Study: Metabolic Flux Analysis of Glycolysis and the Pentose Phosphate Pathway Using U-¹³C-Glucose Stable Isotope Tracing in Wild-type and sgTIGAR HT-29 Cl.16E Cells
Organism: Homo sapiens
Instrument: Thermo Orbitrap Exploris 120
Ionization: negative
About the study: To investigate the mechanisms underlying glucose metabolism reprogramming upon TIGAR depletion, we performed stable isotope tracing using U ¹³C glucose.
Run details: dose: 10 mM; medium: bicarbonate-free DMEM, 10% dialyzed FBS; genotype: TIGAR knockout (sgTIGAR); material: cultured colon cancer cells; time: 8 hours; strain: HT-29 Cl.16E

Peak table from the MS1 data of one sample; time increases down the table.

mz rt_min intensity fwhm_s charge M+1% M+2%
771.285 5.13 2.0e5 2 - - -
688.207 5.13 1.8e5 2 1 33 -
607.184 5.13 9.7e5 3 1 23 6
134.895 5.13 3.5e5 1 - - -
400.037 5.13 3.0e5 4 - - -
203.023 5.13 2.1e5 19 - - -
443.141 5.13 2.1e5 3 - - -
324.094 5.13 1.9e5 2 - - -
154.062 5.14 8.8e5 7 1 10 -
338.984 5.14 1.9e5 4 - - -
502.990 5.14 1.9e5 4 - - -
416.145 5.14 9.0e5 2 - - -
389.126 5.14 1.7e5 9 - - -
134.047 5.15 2.0e5 3 - - -
116.929 5.16 7.9e5 5 - - -
203.023 5.17 2.0e5 1 - - -
387.026 5.17 4.8e5 5 1 12 -
223.020 5.17 4.0e5 5 - - -
656.997 5.17 2.0e5 4 - - -
469.029 5.18 2.7e5 4 1 18 -
143.991 5.18 7.8e5 5 1 3 -
410.987 5.18 3.1e5 4 1 12 -
168.989 5.18 2.1e5 1 - - -
345.015 5.18 2.0e5 5 - - -
492.991 5.18 1.8e5 4 1 15 -
305.023 5.19 6.8e5 5 1 10 -
551.032 5.19 2.2e5 4 - - -
447.034 5.19 2.0e5 6 - - -
328.984 5.19 1.8e5 5 - - -
116.973 5.19 3.6e5 5 - - -
119.947 5.19 2.0e5 5 - - -
194.906 5.20 9.4e5 6 - - -
134.895 5.20 4.1e5 6 - - -
574.994 5.20 2.4e5 4 - - -
142.020 5.21 2.1e5 9 - - -
596.050 5.22 1.8e5 2 - - -
432.043 5.22 6.2e5 2 - - -
514.047 5.22 3.9e5 2 - - -
143.046 5.23 6.7e5 1 - - -
160.007 5.23 5.2e5 1 - - -
703.095 5.23 2.2e5 2 1 42 55
334.072 5.23 1.5e6 1 1 12 23
351.072 5.23 9.7e5 3 - - -
346.056 5.23 9.1e5 3 1 14 -
112.052 5.23 5.1e5 10 - - -
352.076 5.23 4.2e5 3 - - -
216.981 5.23 3.4e5 2 - - -
74.025 5.23 3.1e5 16 - - -
683.120 5.23 2.8e5 4 - - -
695.080 5.23 2.0e5 4 - - -
171.041 5.23 1.7e5 3 - - -
201.071 5.24 8.6e5 2 - - -
267.072 5.24 3.5e5 4 - - -
682.116 5.24 2.1e5 4 - - -
410.015 5.24 1.7e5 3 - - -
193.026 5.24 1.8e6 1 1 16 -
143.046 5.24 1.6e6 2 - - -
177.034 5.24 1.3e6 3 - - -
78.959 5.24 1.3e6 3 - - -
675.105 5.24 2.2e5 3 - - -
87.009 5.24 2.1e5 2 - - -
259.057 5.24 1.8e5 2 - - -
128.035 5.25 1.5e6 3 1 13 25
111.009 5.25 9.8e5 2 - - -
196.036 5.25 7.3e5 2 - - -
195.033 5.25 7.1e5 2 - - -
344.032 5.25 6.2e5 4 - - -
615.167 5.25 5.8e5 2 - - -
179.046 5.25 5.1e5 3 - - -
76.520 5.25 5.0e5 3 - - -
642.166 5.25 3.7e5 2 1 38 -
112.012 5.25 3.3e5 3 - - -
197.040 5.25 2.9e5 2 - - -
92.034 5.25 2.4e5 5 - - -
115.022 5.25 2.2e5 3 - - -
231.044 5.25 2.2e5 3 - - -
70.572 5.25 2.2e5 3 - - -
185.057 5.25 2.0e5 3 - - -
145.053 5.25 2.0e5 3 - - -
242.078 5.25 2.0e5 3 - - -
146.046 5.25 2.0e5 3 - - -
1010.178 5.25 2.0e5 4 - - -
74.024 5.25 1.9e5 2 - - -
173.009 5.25 1.9e5 2 - - -
160.007 5.25 1.7e6 2 - - -
657.124 5.25 1.6e6 4 1 32 -
276.102 5.25 1.4e6 3 - - -
256.085 5.25 1.2e6 3 1 26 22
659.132 5.25 9.6e5 4 1 49 -
277.106 5.25 5.5e5 2 1 27 -
110.985 5.25 3.5e5 3 - - -
651.116 5.25 3.5e5 3 1 40 80
333.075 5.25 2.9e5 3 - - -
293.083 5.25 2.8e5 3 - - -
991.205 5.25 2.8e5 2 - - -
346.039 5.25 2.6e5 3 - - -
673.098 5.25 2.4e5 4 - - -
228.099 5.25 2.2e5 3 - - -
179.041 5.25 1.7e5 3 - - -
203.087 5.26 1.6e6 3 - - -
639.156 5.26 1.3e6 3 1 46 -
210.088 5.26 8.4e5 3 1 12 24
661.139 5.26 5.1e5 3 1 52 48
966.214 5.26 4.3e5 3 1 55 75
964.208 5.26 3.7e5 2 1 47 -
113.016 5.26 3.6e5 2 - - -
988.196 5.26 3.5e5 3 - - -
986.190 5.26 3.2e5 4 - - -
115.004 5.26 2.8e5 4 - - -
114.019 5.26 2.5e5 2 - - -
617.174 5.26 1.9e5 3 - - -
197.057 5.26 1.9e5 3 - - -
162.014 5.26 1.8e5 3 - - -
406.002 5.26 1.6e6 3 1 17 8
312.086 5.26 1.0e6 3 - - -
391.093 5.26 9.8e5 2 1 17 -
325.991 5.26 9.4e5 3 - - -
613.160 5.26 7.1e5 2 1 22 -
408.008 5.26 5.3e5 3 1 30 -
330.055 5.26 3.8e5 4 - - -
179.056 5.26 3.5e5 19 - - -
85.004 5.26 3.1e5 7 - - -
990.202 5.26 2.2e5 3 - - -
88.040 5.26 2.2e5 12 - - -
618.177 5.26 2.0e5 2 - - -
95.025 5.26 1.8e5 3 - - -
133.014 5.27 7.9e5 4 - - -
382.121 5.27 5.9e5 2 - - -
641.163 5.27 4.2e5 3 - - -
168.989 5.27 3.5e5 6 - - -
305.045 5.27 2.4e5 3 - - -
201.026 5.27 1.5e6 28 - - -
161.046 5.27 1.2e6 2 - - -
679.106 5.27 8.0e5 4 1 26 -
669.134 5.27 6.9e5 3 - - -
187.025 5.27 5.2e5 2 - - -
681.114 5.27 5.1e5 4 - - -
352.047 5.27 4.6e5 3 - - -
167.066 5.27 3.5e5 3 - - -
99.045 5.27 3.2e5 2 - - -
130.087 5.27 3.2e5 30 - - -
989.199 5.27 2.0e5 1 - - -
125.024 5.27 1.8e5 2 - - -
350.040 5.27 1.2e6 6 1 15 5
194.906 5.27 5.6e5 1 - - -
434.050 5.27 2.5e5 3 1 26 -
703.095 5.27 2.3e5 2 - - -
410.062 5.27 2.0e5 5 - - -
664.118 5.28 7.1e5 2 1 28 -
674.151 5.28 3.9e5 3 1 57 18
101.024 5.28 1.9e5 3 - - -
514.046 5.28 3.7e5 2 1 21 -
701.088 5.28 2.8e5 2 - - -
366.014 5.28 2.5e5 5 - - -
469.003 5.28 1.9e5 9 - - -
432.043 5.29 6.6e5 3 - - -
134.895 5.29 4.7e5 5 - - -
596.050 5.29 2.1e5 2 - - -
154.062 5.29 7.3e5 2 - - -
194.906 5.29 6.9e5 5 - - -
448.017 5.29 1.8e5 3 - - -
321.130 5.30 4.1e5 4 1 17 -
640.194 5.30 2.1e5 3 1 23 -
447.034 5.30 2.1e5 20 - - -
116.973 5.30 1.9e5 3 - - -
146.966 5.30 1.3e6 3 - - -
143.991 5.30 2.8e5 3 - - -
223.020 5.30 2.1e5 4 - - -
154.062 5.31 6.9e5 1 - - -
239.040 5.31 2.5e5 3 - - -
387.026 5.31 2.0e5 3 - - -
305.023 5.31 2.6e5 4 - - -
340.058 5.32 1.8e5 2 - - -
729.093 5.32 1.7e5 2 1 43 -
684.084 5.33 6.4e5 2 1 20 -
689.101 5.33 6.4e5 2 1 20 9
562.036 5.33 6.0e5 2 - - -
567.053 5.33 5.5e5 2 1 17 -
572.069 5.33 3.6e5 2 1 27 11
749.122 5.33 3.5e5 2 1 28 -
644.039 5.33 3.2e5 2 1 24 -
149.056 5.33 2.8e5 1 - - -
754.139 5.33 2.2e5 2 1 47 -
654.073 5.33 1.7e5 2 1 43 -
322.090 5.33 5.9e5 3 - - -
549.084 5.33 5.1e5 3 - - -
151.063 5.33 5.1e5 1 - - -
694.117 5.33 3.9e5 2 1 39 -
744.105 5.33 3.7e5 2 1 26 -
649.056 5.33 2.8e5 2 1 25 -
320.083 5.34 1.8e6 3 1 32 5
134.895 5.34 5.0e5 2 - - -
544.067 5.34 4.4e5 2 - - -
548.080 5.34 3.4e5 2 - - -
671.132 5.34 3.2e5 3 - - -
323.093 5.34 2.8e5 2 1 25 -
273.981 5.34 2.5e5 17 - - -
196.036 5.34 2.3e5 1 - - -
74.125 5.34 2.2e5 2 - - -
418.002 5.34 2.2e5 2 - - -
195.033 5.34 6.0e5 1 - - -
231.023 5.34 5.8e5 2 - - -
135.021 5.34 5.3e5 7 - - -
233.030 5.34 3.3e5 1 - - -
250.031 5.34 2.6e5 2 - - -
666.115 5.34 2.5e5 3 - - -
73.567 5.34 2.3e5 3 - - -
104.063 5.35 1.0e6 1 - - -
527.000 5.35 7.0e5 18 - - -
170.034 5.35 7.0e5 1 - - -
134.047 5.35 5.1e5 5 - - -
853.118 5.35 3.2e5 2 1 38 60
863.152 5.35 3.1e5 2 1 46 52
137.028 5.35 2.3e5 6 - - -
187.984 5.35 2.0e5 1 - - -
195.033 5.35 1.5e6 1 - - -
196.036 5.35 1.2e6 1 - - -
133.014 5.35 1.1e6 5 1 13 -
114.019 5.35 5.3e5 2 - - -
245.971 5.35 5.3e5 3 - - -
831.137 5.35 5.2e5 2 1 37 67
841.170 5.35 4.3e5 2 1 48 66
195.051 5.35 4.0e5 5 - - -
858.135 5.35 3.9e5 2 1 53 47
406.002 5.35 2.0e5 4 - - -
819.189 5.35 1.9e5 1 1 64 -
835.151 5.35 1.8e5 2 - - -
836.154 5.36 6.4e5 2 1 36 44
528.004 5.36 5.0e5 16 - - -
87.009 5.36 4.1e5 4 - - -
165.960 5.36 4.1e5 3 - - -
116.026 5.36 3.4e5 2 - - -
421.158 5.36 3.2e5 2 - - -
305.045 5.36 2.7e5 5 - - -
85.029 5.36 2.6e5 4 - - -
814.172 5.36 2.3e5 2 - - -
840.167 5.36 2.3e5 2 - - -
809.155 5.36 2.0e5 2 - - -
88.988 5.36 1.9e5 4 - - -
115.022 5.36 5.1e5 2 - - -
340.073 5.36 4.6e5 2 - - -
171.038 5.36 3.5e5 3 - - -
203.020 5.36 2.6e5 3 - - -
533.097 5.36 2.5e5 2 - - -
534.100 5.36 2.2e5 2 - - -
357.050 5.36 2.2e5 2 - - -
367.072 5.36 2.0e5 2 - - -
554.075 5.36 2.0e5 1 - - -
168.028 5.36 1.7e6 3 1 8 -
203.087 5.36 1.5e6 3 - - -
318.091 5.36 1.4e6 2 - - -
337.063 5.36 1.2e6 2 1 25 -
321.101 5.36 1.1e6 2 - - -
339.070 5.36 1.0e6 2 - - -
322.105 5.36 9.9e5 2 - - -
170.034 5.36 8.5e5 1 - - -
363.058 5.36 6.6e5 2 - - -
344.086 5.36 3.9e5 2 - - -
362.055 5.36 3.8e5 2 - - -
451.096 5.36 3.1e5 2 - - -
129.019 5.36 3.1e5 4 - - -
532.093 5.36 2.8e5 2 - - -
167.967 5.36 2.5e5 3 - - -
139.981 5.36 1.9e5 2 - - -
359.045 5.37 8.7e5 2 - - -
185.977 5.37 7.2e5 3 1 16 -
361.052 5.37 7.0e5 2 - - -
323.108 5.37 5.4e5 2 - - -
186.981 5.37 4.7e5 3 - - -
343.083 5.37 4.5e5 2 - - -
364.062 5.37 4.3e5 2 - - -
324.111 5.37 4.1e5 2 1 33 -
173.045 5.37 3.5e5 3 - - -
530.087 5.37 3.0e5 2 1 47 -
366.068 5.37 2.7e5 2 - - -
365.065 5.37 2.4e5 2 - - -
249.985 5.37 2.4e5 2 - - -
274.483 5.37 2.1e5 3 - - -
333.062 5.37 1.8e5 2 - - -
375.019 5.37 1.7e5 2 - - -
200.986 5.37 1.7e6 2 1 8 -
201.071 5.37 1.5e6 4 1 11 12
183.971 5.37 1.5e6 3 1 14 -
196.036 5.37 1.2e6 1 - - -
341.076 5.37 1.0e6 2 - - -
113.016 5.37 1.0e6 5 - - -
173.009 5.37 1.0e6 1 - - -
342.080 5.37 6.5e5 2 - - -
172.041 5.37 6.2e5 2 - - -
231.099 5.37 4.9e5 2 - - -
207.061 5.37 4.1e5 2 - - -
247.978 5.37 3.5e5 3 - - -
442.073 5.37 2.9e5 2 - - -
227.961 5.37 2.9e5 2 - - -
404.559 5.37 2.8e5 4 2 35 -
632.204 5.37 2.3e5 2 - - -
353.037 5.37 2.1e5 2 - - -
301.065 5.38 1.6e6 1 1 21 -
305.079 5.38 1.1e6 2 - - -
330.077 5.38 4.6e5 2 - - -
78.959 5.38 4.6e5 5 - - -
92.034 5.38 3.7e5 9 - - -
379.136 5.38 3.6e5 3 - - -
464.055 5.38 2.7e5 1 - - -
372.963 5.38 2.5e5 3 - - -
156.997 5.38 2.1e5 2 - - -
168.970 5.38 1.8e5 2 - - -
303.072 5.38 1.6e6 2 - - -
221.077 5.38 1.2e6 2 1 13 -
304.075 5.38 1.2e6 2 - - -
306.082 5.38 8.7e5 2 - - -
115.921 5.38 7.1e5 3 - - -
223.084 5.38 6.0e5 2 - - -
325.054 5.38 5.9e5 2 - - -
323.047 5.38 5.8e5 2 - - -
307.086 5.38 5.6e5 2 - - -
347.036 5.38 4.7e5 2 - - -
326.057 5.38 4.7e5 2 - - -
72.017 5.38 4.2e5 2 - - -
308.089 5.38 4.1e5 2 - - -
521.983 5.38 3.7e5 16 - - -
99.926 5.38 3.1e5 4 - - -
189.004 5.38 2.8e5 3 - - -
174.988 5.38 2.7e5 4 - - -
350.046 5.38 2.2e5 2 - - -
265.148 5.38 2.0e5 4 - - -
99.045 5.38 1.9e5 1 - - -
158.939 5.38 1.9e5 12 - - -
210.072 5.38 1.8e5 1 - - -
195.033 5.39 1.7e6 3 - - -
114.020 5.39 1.2e6 2 - - -
119.017 5.39 1.1e6 2 - - -
71.014 5.39 1.1e6 3 - - -
112.012 5.39 9.0e5 4 - - -
117.030 5.39 8.5e5 2 - - -
197.040 5.39 6.2e5 4 - - -
192.023 5.39 5.5e5 4 - - -
327.061 5.39 4.8e5 2 - - -
345.029 5.39 4.0e5 2 - - -
225.091 5.39 3.3e5 3 - - -
118.033 5.39 3.3e5 2 - - -
204.051 5.39 3.0e5 2 - - -
328.064 5.39 2.9e5 2 - - -
349.042 5.39 2.8e5 2 - - -
348.039 5.39 2.7e5 2 - - -
507.072 5.39 1.7e5 1 - - -
116.027 5.39 7.6e5 2 - - -
73.021 5.39 6.8e5 3 - - -
112.052 5.39 4.8e5 5 - - -
74.024 5.39 4.5e5 3 - - -
154.999 5.39 3.9e5 2 - - -
224.087 5.39 2.2e5 2 - - -
407.067 5.39 2.1e5 3 - - -
226.094 5.39 2.1e5 2 - - -
74.016 5.39 1.9e5 2 - - -
351.049 5.39 1.9e5 2 - - -
194.030 5.40 6.5e5 5 - - -
313.045 5.40 4.5e5 2 - - -
125.965 5.40 4.1e5 3 - - -
336.030 5.40 3.6e5 2 - - -
314.048 5.40 3.0e5 2 - - -
84.939 5.40 2.3e5 4 - - -
126.969 5.40 2.1e5 3 - - -
292.066 5.40 1.4e6 2 - - -
293.070 5.40 1.3e6 2 - - -
331.014 5.40 6.4e5 2 1 21 -
294.073 5.40 6.2e5 2 1 21 -
312.042 5.40 5.6e5 2 - - -
333.020 5.40 5.2e5 2 - - -
309.032 5.40 4.8e5 2 1 30 21
337.034 5.40 2.7e5 2 - - -
144.979 5.40 2.5e5 2 - - -
315.052 5.40 2.4e5 2 - - -
72.009 5.40 2.2e5 2 - - -
145.983 5.40 2.1e5 2 - - -
491.050 5.40 2.1e5 2 - - -
284.054 5.40 1.8e5 2 - - -
334.024 5.41 6.6e5 2 - - -
311.038 5.41 5.1e5 2 - - -
335.027 5.41 4.8e5 2 - - -
143.976 5.41 3.3e5 3 - - -
529.007 5.41 3.0e5 9 - - -
127.972 5.41 2.2e5 2 - - -
349.997 5.41 1.9e5 2 - - -
488.040 5.41 1.8e5 2 - - -
265.033 5.41 1.1e6 4 - - -
490.046 5.41 2.0e5 2 - - -
549.986 5.41 1.8e5 7 - - -
118.014 5.41 1.4e6 1 - - -
307.115 5.41 1.2e6 3 1 16 -
133.014 5.41 9.7e5 1 - - -
134.047 5.41 2.7e5 1 - - -
154.012 5.42 2.9e5 2 1 13 -
328.045 5.42 4.3e5 3 1 31 -
236.015 5.42 3.9e5 4 1 14 -
323.029 5.42 2.6e5 3 - - -
238.022 5.42 2.2e5 4 - - -
548.982 5.42 1.9e5 11 - - -
330.052 5.42 1.8e5 3 - - -
217.008 5.43 6.7e5 2 1 13 -
